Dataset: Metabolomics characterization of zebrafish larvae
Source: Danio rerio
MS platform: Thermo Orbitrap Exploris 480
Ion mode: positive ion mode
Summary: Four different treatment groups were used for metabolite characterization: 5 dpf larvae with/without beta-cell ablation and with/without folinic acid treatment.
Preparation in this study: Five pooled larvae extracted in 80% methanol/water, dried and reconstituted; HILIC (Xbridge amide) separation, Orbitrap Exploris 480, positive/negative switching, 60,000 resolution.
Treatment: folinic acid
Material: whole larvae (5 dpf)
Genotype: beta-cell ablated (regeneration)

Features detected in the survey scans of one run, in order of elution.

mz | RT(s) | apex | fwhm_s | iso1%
432.236 | 138 | 3.3e5 | 6 | 31
293.211 | 138 | 1.7e5 | 14 | -
317.026 | 138 | 1.6e5 | 4 | -
460.270 | 138 | 1.1e5 | 5 | -
281.138 | 138 | 1.0e5 | 11 | -
409.281 | 138 | 9.2e4 | 6 | -
321.206 | 138 | 8.7e4 | 8 | -
221.190 | 138 | 8.5e4 | 11 | -
295.190 | 139 | 6.2e5 | 14 | 17
775.652 | 139 | 6.0e5 | 12 | -
415.212 | 139 | 6.0e5 | 6 | 27
277.180 | 139 | 5.8e5 | 6 | 20
250.180 | 139 | 4.5e5 | 6 | -
344.243 | 139 | 3.7e5 | 14 | -
339.253 | 139 | 3.4e5 | 9 | -
166.086 | 139 | 3.3e5 | 7 | -
97.835 | 139 | 3.0e5 | 3 | -
297.243 | 139 | 3.0e5 | 8 | -
302.150 | 139 | 2.9e5 | 5 | -
279.232 | 139 | 2.6e5 | 7 | -
288.217 | 139 | 2.2e5 | 10 | -
269.175 | 139 | 2.2e5 | 13 | -
239.082 | 139 | 2.1e5 | 5 | -
251.164 | 139 | 2.0e5 | 14 | -
253.144 | 139 | 1.9e5 | 14 | -
187.126 | 139 | 1.8e5 | 9 | -
265.180 | 139 | 1.8e5 | 10 | -
237.185 | 139 | 1.7e5 | 13 | -
357.049 | 139 | 1.7e5 | 6 | -
235.169 | 139 | 1.7e5 | 11 | -
334.053 | 139 | 1.6e5 | 7 | -
323.185 | 139 | 1.6e5 | 14 | -
279.159 | 139 | 1.5e5 | 14 | -
300.180 | 139 | 1.5e5 | 11 | -
332.279 | 139 | 1.3e5 | 6 | -
270.170 | 139 | 1.2e5 | 6 | -
298.201 | 139 | 1.1e5 | 11 | -
284.186 | 139 | 9.5e4 | 14 | -
302.160 | 139 | 9.5e4 | 12 | -
223.169 | 139 | 9.3e4 | 12 | -
265.216 | 139 | 9.2e4 | 7 | -
178.036 | 139 | 9.0e4 | 4 | -
319.227 | 139 | 8.2e4 | 13 | -
369.183 | 139 | 8.1e4 | 4 | -
149.023 | 139 | 8.0e4 | 9 | -
358.259 | 139 | 7.4e4 | 9 | -
256.064 | 139 | 7.3e4 | 3 | -
374.217 | 139 | 7.2e4 | 7 | -
502.337 | 139 | 6.9e4 | 3 | -
311.178 | 139 | 6.9e5 | 5 | 35
302.233 | 139 | 5.9e5 | 8 | 17
271.101 | 139 | 4.4e5 | 5 | -
267.159 | 139 | 3.8e5 | 10 | -
272.185 | 139 | 2.7e5 | 6 | -
426.306 | 139 | 2.6e5 | 7 | 46
327.134 | 139 | 1.6e5 | 7 | -
803.676 | 139 | 1.3e5 | 14 | -
330.181 | 139 | 1.3e5 | 5 | -
297.170 | 139 | 1.2e5 | 14 | -
330.227 | 139 | 1.1e5 | 17 | -
315.080 | 139 | 1.1e5 | 5 | -
321.243 | 139 | 1.1e5 | 12 | -
308.207 | 139 | 8.8e4 | 5 | -
297.123 | 139 | 8.2e4 | 3 | -
346.187 | 139 | 7.9e4 | 18 | -
320.243 | 139 | 7.1e4 | 6 | -
294.228 | 140 | 5.3e5 | 6 | -
432.254 | 140 | 3.0e5 | 6 | -
253.180 | 140 | 2.6e5 | 12 | -
195.138 | 140 | 1.5e5 | 17 | -
304.175 | 140 | 1.2e5 | 18 | -
307.248 | 140 | 9.7e4 | 7 | -
247.144 | 140 | 8.0e4 | 5 | -
382.243 | 140 | 7.6e4 | 3 | -
258.206 | 140 | 6.6e4 | 7 | -
368.265 | 141 | 6.5e5 | 6 | 18
171.138 | 141 | 5.4e5 | 7 | -
97.836 | 141 | 5.0e5 | 4 | -
173.154 | 141 | 4.5e5 | 6 | -
255.159 | 141 | 4.3e5 | 6 | 20
271.190 | 141 | 3.2e5 | 9 | -
211.169 | 141 | 3.1e5 | 8 | -
158.154 | 141 | 2.9e5 | 6 | -
281.175 | 141 | 2.8e5 | 16 | -
97.947 | 141 | 2.5e5 | 5 | -
277.201 | 141 | 2.5e5 | 7 | -
175.148 | 141 | 2.5e5 | 4 | -
270.243 | 141 | 2.5e5 | 7 | -
292.121 | 141 | 2.4e5 | 5 | -
256.227 | 141 | 2.3e5 | 7 | -
510.249 | 141 | 1.9e5 | 7 | -
291.195 | 141 | 1.8e5 | 10 | -
331.131 | 141 | 1.6e5 | 6 | -
351.238 | 141 | 1.6e5 | 5 | -
237.149 | 141 | 1.5e5 | 13 | -
400.233 | 141 | 1.5e5 | 4 | -
312.253 | 141 | 1.4e5 | 9 | -
239.139 | 141 | 1.4e5 | 7 | -
167.055 | 141 | 1.3e5 | 10 | -
852.518 | 141 | 1.3e5 | 5 | 58
283.154 | 141 | 1.3e5 | 20 | -
370.122 | 141 | 1.3e5 | 3 | -
280.248 | 141 | 1.2e5 | 5 | -
315.253 | 141 | 1.1e5 | 12 | -
546.364 | 141 | 1.1e5 | 4 | -
695.504 | 141 | 1.0e5 | 6 | -
314.269 | 141 | 1.0e5 | 12 | -
165.078 | 141 | 9.8e4 | 5 | -
281.051 | 141 | 9.2e4 | 7 | -
802.673 | 141 | 9.2e4 | 9 | -
194.081 | 141 | 9.0e4 | 5 | -
192.138 | 141 | 8.7e4 | 3 | -
184.060 | 141 | 8.6e4 | 3 | -
291.159 | 141 | 7.8e4 | 7 | -
115.112 | 141 | 7.8e4 | 4 | -
219.174 | 141 | 7.5e4 | 12 | -
298.274 | 142 | 4.7e5 | 8 | -
583.602 | 142 | 4.5e5 | 11 | -
253.155 | 142 | 4.5e5 | 6 | 12
193.159 | 142 | 3.1e5 | 6 | -
774.649 | 142 | 2.9e5 | 12 | -
738.507 | 142 | 2.5e5 | 14 | 43
299.062 | 142 | 2.3e5 | 10 | -
242.212 | 142 | 2.2e5 | 7 | -
582.599 | 142 | 2.2e5 | 11 | -
254.175 | 142 | 2.1e5 | 8 | -
294.243 | 142 | 2.1e5 | 7 | -
226.180 | 142 | 2.0e5 | 7 | -
302.196 | 142 | 1.9e5 | 12 | -
759.629 | 142 | 1.8e5 | 10 | -
804.679 | 142 | 1.7e5 | 12 | -
239.128 | 142 | 1.6e5 | 10 | -
248.059 | 142 | 1.5e5 | 12 | -
161.132 | 142 | 1.4e5 | 11 | -
212.118 | 142 | 1.4e5 | 5 | -
271.154 | 142 | 1.4e5 | 13 | -
179.107 | 142 | 1.3e5 | 12 | -
190.071 | 142 | 1.2e5 | 11 | -
758.626 | 142 | 1.2e5 | 10 | -
338.163 | 142 | 1.2e5 | 7 | -
773.646 | 142 | 1.2e5 | 14 | -
868.513 | 142 | 1.1e5 | 5 | -
310.168 | 142 | 1.0e5 | 10 | -
295.154 | 142 | 1.0e5 | 9 | -
316.175 | 142 | 9.8e4 | 13 | -
324.275 | 142 | 9.7e4 | 5 | -
235.133 | 142 | 8.9e4 | 16 | -
244.191 | 142 | 8.7e4 | 5 | -
163.112 | 142 | 8.6e4 | 12 | -
203.179 | 142 | 8.5e4 | 5 | -
257.138 | 142 | 8.1e4 | 5 | -
109.101 | 142 | 7.0e4 | 5 | -
483.156 | 142 | 7.0e4 | 5 | -
267.123 | 142 | 6.7e4 | 5 | -
183.078 | 142 | 6.1e5 | 6 | -
294.264 | 142 | 4.3e5 | 7 | -
280.263 | 142 | 3.2e5 | 11 | -
445.120 | 142 | 2.9e5 | 8 | 41
322.078 | 142 | 2.2e5 | 12 | -
355.070 | 142 | 2.1e5 | 14 | -
383.279 | 142 | 1.7e5 | 7 | -
193.122 | 142 | 1.5e5 | 12 | -
221.154 | 142 | 1.5e5 | 10 | -
179.143 | 142 | 1.5e5 | 10 | -
209.154 | 142 | 1.3e5 | 16 | -
418.235 | 142 | 1.2e5 | 6 | -
181.122 | 142 | 1.2e5 | 18 | -
251.128 | 142 | 1.1e5 | 11 | -
262.165 | 142 | 1.0e5 | 6 | -
265.143 | 142 | 9.9e4 | 14 | -
98.060 | 142 | 9.9e4 | 6 | -
320.207 | 142 | 9.4e4 | 3 | -
227.201 | 142 | 9.1e4 | 10 | -
612.628 | 142 | 8.9e4 | 9 | -
230.139 | 142 | 8.8e4 | 12 | -
351.217 | 142 | 8.7e4 | 9 | -
353.232 | 142 | 7.9e4 | 4 | -
230.175 | 142 | 7.4e4 | 8 | -
414.285 | 142 | 7.4e4 | 16 | -
480.157 | 143 | 6.9e5 | 8 | 45
308.280 | 143 | 3.4e5 | 7 | 24
255.123 | 143 | 2.2e5 | 9 | -
301.119 | 143 | 2.2e5 | 6 | -
246.170 | 143 | 2.1e5 | 8 | -
277.237 | 143 | 2.0e5 | 8 | -
123.080 | 143 | 1.3e5 | 11 | -
293.196 | 143 | 1.2e5 | 5 | -
153.091 | 143 | 1.1e5 | 12 | -
414.322 | 143 | 1.1e5 | 11 | -
335.279 | 143 | 1.1e5 | 7 | -
310.222 | 143 | 9.8e4 | 6 | -
338.290 | 143 | 9.4e4 | 5 | -
143.107 | 143 | 8.7e4 | 5 | -
165.127 | 143 | 7.5e4 | 11 | -
386.254 | 143 | 6.9e4 | 6 | -
257.175 | 144 | 1.8e5 | 11 | -
167.107 | 144 | 1.3e5 | 14 | -
224.063 | 144 | 1.2e5 | 8 | -
284.222 | 144 | 1.2e5 | 8 | -
335.102 | 144 | 8.9e4 | 5 | -
299.278 | 144 | 8.6e4 | 7 | -
354.285 | 144 | 8.4e4 | 20 | -
239.164 | 144 | 3.7e5 | 9 | 17
269.138 | 144 | 2.6e5 | 8 | -
440.358 | 144 | 2.2e5 | 7 | -
396.332 | 144 | 1.9e5 | 6 | -
352.306 | 144 | 1.8e5 | 8 | -
260.149 | 144 | 1.7e5 | 5 | -
382.280 | 144 | 1.5e5 | 5 | -
212.164 | 144 | 1.4e5 | 8 | -
305.269 | 144 | 1.4e5 | 7 | -
243.159 | 144 | 1.4e5 | 6 | -
197.154 | 144 | 1.4e5 | 11 | -
764.550 | 144 | 1.3e5 | 16 | -
260.186 | 144 | 1.2e5 | 10 | -
370.295 | 144 | 1.2e5 | 9 | -
420.278 | 144 | 1.2e5 | 5 | -
373.140 | 144 | 1.2e5 | 3 | -
149.045 | 144 | 1.1e5 | 11 | -
207.138 | 144 | 1.1e5 | 14 | -
300.110 | 144 | 1.1e5 | 5 | -
219.138 | 144 | 1.1e5 | 13 | -
458.348 | 144 | 9.6e4 | 10 | -
244.227 | 144 | 9.4e4 | 5 | -
590.390 | 144 | 8.6e4 | 4 | -
575.504 | 144 | 7.7e4 | 7 | -
366.321 | 144 | 6.8e4 | 4 | -
611.625 | 144 | 6.7e4 | 3 | -
291.253 | 145 | 2.4e5 | 8 | -
269.211 | 145 | 2.1e5 | 16 | -
286.165 | 145 | 1.9e5 | 8 | -
318.191 | 145 | 1.7e5 | 14 | -
179.064 | 145 | 1.5e5 | 14 | -
409.133 | 145 | 1.5e5 | 4 | -
244.154 | 145 | 1.5e5 | 12 | -
500.380 | 145 | 1.4e5 | 5 | -
422.130 | 145 | 1.3e5 | 4 | -
332.207 | 145 | 1.2e5 | 9 | -
428.231 | 145 | 1.2e5 | 7 | -
249.149 | 145 | 1.1e5 | 18 | -
173.165 | 145 | 9.5e4 | 5 | -
304.212 | 145 | 9.2e4 | 5 | -
384.148 | 145 | 8.7e4 | 3 | -
682.363 | 145 | 8.4e4 | 5 | -
558.422 | 145 | 7.9e4 | 3 | -
130.905 | 145 | 7.2e4 | 6 | -
272.149 | 146 | 5.4e5 | 8 | 15
637.306 | 146 | 3.8e5 | 6 | 40
278.142 | 146 | 3.5e5 | 5 | -
292.158 | 146 | 3.1e5 | 5 | -
832.512 | 146 | 2.4e5 | 6 | 65
484.384 | 146 | 2.4e5 | 6 | -
522.249 | 146 | 1.8e5 | 7 | 36
288.181 | 146 | 1.8e5 | 8 | -
308.153 | 146 | 1.7e5 | 5 | -
356.073 | 146 | 1.6e5 | 6 | -
322.295 | 146 | 1.6e5 | 8 | -
241.143 | 146 | 1.5e5 | 16 | -
366.194 | 146 | 1.2e5 | 8 | -
430.280 | 146 | 1.1e5 | 7 | -
197.117 | 146 | 9.7e4 | 25 | -
288.253 | 146 | 8.4e4 | 5 | -
225.061 | 146 | 8.3e4 | 12 | -
216.159 | 146 | 8.2e4 | 3 | -
195.102 | 146 | 8.0e4 | 12 | -
806.497 | 146 | 8.0e4 | 3 | -
242.175 | 146 | 8.0e4 | 4 | -
284.084 | 146 | 8.0e4 | 4 | -
319.193 | 146 | 7.9e4 | 5 | -
634.417 | 146 | 7.3e4 | 3 | -
508.233 | 146 | 6.7e4 | 3 | -
95.086 | 146 | 6.7e4 | 24 | -
664.463 | 146 | 5.1e5 | 7 | 41
708.489 | 146 | 3.4e5 | 6 | 39
324.238 | 146 | 3.4e5 | 5 | -
446.095 | 146 | 3.4e5 | 5 | 27
316.212 | 146 | 3.2e5 | 8 | -
230.211 | 146 | 2.7e5 | 5 | -
442.338 | 146 | 2.5e5 | 6 | -
528.411 | 146 | 2.3e5 | 7 | -
752.515 | 146 | 2.2e5 | 7 | 42
572.437 | 146 | 1.7e5 | 7 | -
616.463 | 146 | 1.6e5 | 5 | -
213.112 | 146 | 1.5e5 | 9 | -
263.164 | 146 | 1.5e5 | 12 | -
274.201 | 146 | 1.4e5 | 13 | -
790.559 | 146 | 1.3e5 | 11 | -
230.048 | 146 | 1.3e5 | 3 | -
814.558 | 146 | 1.2e5 | 14 | 58
183.138 | 146 | 1.1e5 | 10 | -
290.196 | 146 | 1.1e5 | 11 | -
198.149 | 146 | 1.1e5 | 5 | -
285.170 | 146 | 9.8e4 | 15 | -
231.123 | 146 | 9.2e4 | 3 | -
169.122 | 146 | 8.5e4 | 15 | -
296.152 | 146 | 8.1e4 | 12 | -
151.112 | 146 | 7.9e4 | 11 | -
336.148 | 146 | 7.6e4 | 5 | -
398.275 | 146 | 6.9e4 | 3 | -
329.232 | 146 | 6.8e4 | 9 | -
359.236 | 147 | 2.1e5 | 8 | -
822.594 | 147 | 1.2e5 | 19 | -
660.489 | 147 | 1.0e5 | 6 | -
364.179 | 147 | 9.5e4 | 3 | -
313.085 | 148 | 2.2e5 | 5 | -
317.113 | 148 | 1.6e5 | 5 | -
180.102 | 148 | 1.1e5 | 7 | -
202.144 | 148 | 9.9e4 | 5 | -
290.160 | 148 | 3.6e5 | 6 | -
782.497 | 148 | 2.7e5 | 7 | 61
791.675 | 148 | 2.5e5 | 13 | -
208.170 | 148 | 2.3e5 | 6 | -
380.337 | 148 | 2.1e5 | 7 | -
517.331 | 148 | 1.8e5 | 4 | -
97.065 | 148 | 1.7e5 | 14 | -
620.365 | 148 | 1.5e5 | 4 | -
293.150 | 148 | 1.4e5 | 5 | -
346.223 | 148 | 1.2e5 | 19 | -
360.238 | 148 | 1.1e5 | 16 | -
540.260 | 148 | 1.1e5 | 4 | -
308.186 | 148 | 1.1e5 | 3 | -
830.495 | 148 | 9.1e4 | 7 | 75
115.075 | 148 | 8.7e4 | 13 | -
390.249 | 148 | 8.5e4 | 5 | -
464.284 | 148 | 8.3e4 | 4 | -
240.159 | 148 | 8.3e4 | 4 | -
177.127 | 148 | 7.8e4 | 22 | -
704.517 | 148 | 6.9e4 | 5 | -
204.093 | 148 | 6.7e4 | 21 | -
898.544 | 149 | 4.9e5 | 5 | 57
303.073 | 149 | 3.6e5 | 5 | -
367.269 | 149 | 3.1e5 | 6 | -
336.311 | 149 | 2.8e5 | 8 | -
621.487 | 149 | 2.2e5 | 5 | 33
193.101 | 149 | 2.2e5 | 6 | -
304.081 | 149 | 1.6e5 | 5 | -
792.518 | 149 | 1.6e5 | 5 | -
82.048 | 149 | 1.5e5 | 155 | -
89.835 | 149 | 1.3e5 | 4 | -
229.143 | 149 | 1.3e5 | 22 | -
474.306 | 149 | 1.3e5 | 5 | -
370.012 | 149 | 1.2e5 | 11 | -
272.222 | 149 | 1.2e5 | 5 | -
340.233 | 149 | 1.2e5 | 7 | -
796.543 | 149 | 1.2e5 | 6 | 70
840.570 | 149 | 1.0e5 | 8 | -
152.040 | 149 | 9.3e4 | 5 | -
524.228 | 149 | 7.6e4 | 3 | -
236.149 | 149 | 7.4e4 | 3 | -
151.033 | 150 | 3.9e5 | 7 | -
77.039 | 150 | 3.7e5 | 3 | -
274.111 | 150 | 3.7e5 | 5 | 14
424.364 | 150 | 2.6e5 | 9 | 28
319.068 | 150 | 2.4e5 | 4 | -
168.035 | 150 | 2.3e5 | 5 | -
201.015 | 150 | 2.1e5 | 3 | -
319.284 | 150 | 2.0e5 | 7 | -
249.170 | 150 | 2.0e5 | 7 | -
790.672 | 150 | 1.8e5 | 11 | -
353.325 | 150 | 1.8e5 | 7 | -
185.038 | 150 | 1.8e5 | 4 | -
285.080 | 150 | 1.8e5 | 4 | -
301.165 | 150 | 1.3e5 | 4 | -
343.259 | 150 | 1.3e5 | 4 | -
254.212 | 150 | 1.2e5 | 12 | -
647.503 | 150 | 1.1e5 | 7 | 55
93.057 | 150 | 1.0e5 | 4 | -
264.196 | 150 | 1.0e5 | 8 | -
353.280 | 150 | 9.9e4 | 3 | -
294.137 | 150 | 9.3e4 | 7 | -
207.159 | 150 | 9.2e4 | 7 | -
119.060 | 150 | 8.7e4 | 7 | -
187.016 | 150 | 8.7e4 | 3 | -
478.301 | 150 | 7.9e4 | 3 | -
342.118 | 150 | 7.9e4 | 22 | -
276.126 | 150 | 7.8e4 | 7 | -
228.159 | 150 | 7.1e4 | 9 | -
198.185 | 150 | 1.5e5 | 5 | -
109.101 | 150 | 1.3e5 | 6 | -
363.310 | 150 | 9.9e4 | 6 | -
434.275 | 150 | 9.0e4 | 3 | -
213.148 | 150 | 8.8e4 | 18 | -
278.160 | 150 | 8.1e4 | 3 | -
270.170 | 150 | 7.4e4 | 4 | -
231.159 | 150 | 7.4e4 | 4 | -
121.076 | 150 | 7.2e4 | 5 | -
468.390 | 151 | 3.3e5 | 7 | 30
87.625 | 151 | 2.2e5 | 44 | -
290.142 | 151 | 1.8e5 | 11 | -
336.202 | 151 | 1.5e5 | 6 | -
89.836 | 151 | 1.1e5 | 4 | -
832.586 | 151 | 8.1e4 | 5 | -
793.521 | 151 | 7.1e4 | 5 | -
358.089 | 152 | 6.1e5 | 4 | 15
269.086 | 152 | 5.6e5 | 7 | 15
806.570 | 152 | 5.3e5 | 6 | 54
455.051 | 152 | 3.4e5 | 3 | -
512.416 | 152 | 2.9e5 | 7 | 41
339.264 | 152 | 2.9e5 | 4 | 30
155.107 | 152 | 2.4e5 | 9 | -
